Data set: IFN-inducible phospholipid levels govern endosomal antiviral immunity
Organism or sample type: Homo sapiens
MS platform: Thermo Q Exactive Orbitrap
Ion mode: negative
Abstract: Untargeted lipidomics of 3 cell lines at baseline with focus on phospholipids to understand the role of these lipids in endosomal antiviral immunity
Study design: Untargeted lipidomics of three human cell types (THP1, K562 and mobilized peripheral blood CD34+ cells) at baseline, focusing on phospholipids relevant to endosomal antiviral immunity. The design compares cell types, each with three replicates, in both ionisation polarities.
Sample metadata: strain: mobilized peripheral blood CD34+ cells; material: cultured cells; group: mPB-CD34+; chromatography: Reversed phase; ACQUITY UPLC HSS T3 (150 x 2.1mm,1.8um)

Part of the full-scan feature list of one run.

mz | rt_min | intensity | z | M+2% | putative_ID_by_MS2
218.877 | 11.76 | 4.4e4 | - | - |
445.356 | 11.76 | 4.0e4 | 1 | - |
153.103 | 11.76 | 3.7e4 | - | - |
243.900 | 11.78 | 9.0e5 | - | - |
745.487 | 11.78 | 8.8e4 | 1 | - |
425.365 | 11.81 | 2.7e5 | 1 | - |
216.881 | 11.81 | 8.3e4 | - | - |
972.739 | 11.81 | 5.5e4 | 1 | - |
857.679 | 11.83 | 2.3e5 | - | - | SM 42:2;O2, C47H93N2O6P [M+HCOO]-
506.379 | 11.83 | 2.1e5 | - | - |
1018.746 | 11.83 | 1.1e5 | 1 | 21 |
1032.762 | 11.83 | 9.5e4 | 1 | 20 |
1035.734 | 11.83 | 3.8e4 | 1 | - |
872.698 | 11.85 | 5.8e4 | 1 | - |
508.352 | 11.88 | 1.3e5 | - | - |
700.416 | 11.88 | 1.2e5 | - | - |
481.333 | 11.88 | 4.6e4 | - | - |
325.312 | 11.88 | 4.6e4 | - | - |
667.555 | 11.90 | 6.1e4 | 1 | - |
207.012 | 11.90 | 3.5e4 | - | - |
832.649 | 11.92 | 3.7e4 | - | - |
772.589 | 11.95 | 3.5e4 | 1 | - |
341.197 | 12.02 | 4.7e4 | 1 | - |
659.371 | 12.02 | 4.3e4 | 1 | - |
507.375 | 12.02 | 4.1e4 | - | - |
831.664 | 12.06 | 8.2e4 | - | - |
862.689 | 12.06 | 4.5e4 | 1 | - |
759.502 | 12.09 | 6.9e4 | 1 | - |
439.381 | 12.11 | 1.2e5 | 1 | - |
819.640 | 12.11 | 1.0e5 | - | - |
977.770 | 12.11 | 4.4e4 | - | - |
818.631 | 12.13 | 1.1e5 | - | - | C44H88NO7P [M+HCOO]-
180.033 | 12.13 | 5.9e4 | - | - |
684.428 | 12.13 | 4.1e4 | - | - |
845.682 | 12.13 | 3.6e4 | - | - |
835.623 | 12.16 | 4.1e4 | - | - |
820.644 | 12.25 | 5.1e4 | - | - |
654.582 | 12.34 | 3.7e4 | 1 | - |
339.328 | 12.37 | 2.1e5 | 1 | - |
298.158 | 12.37 | 1.1e5 | - | - |
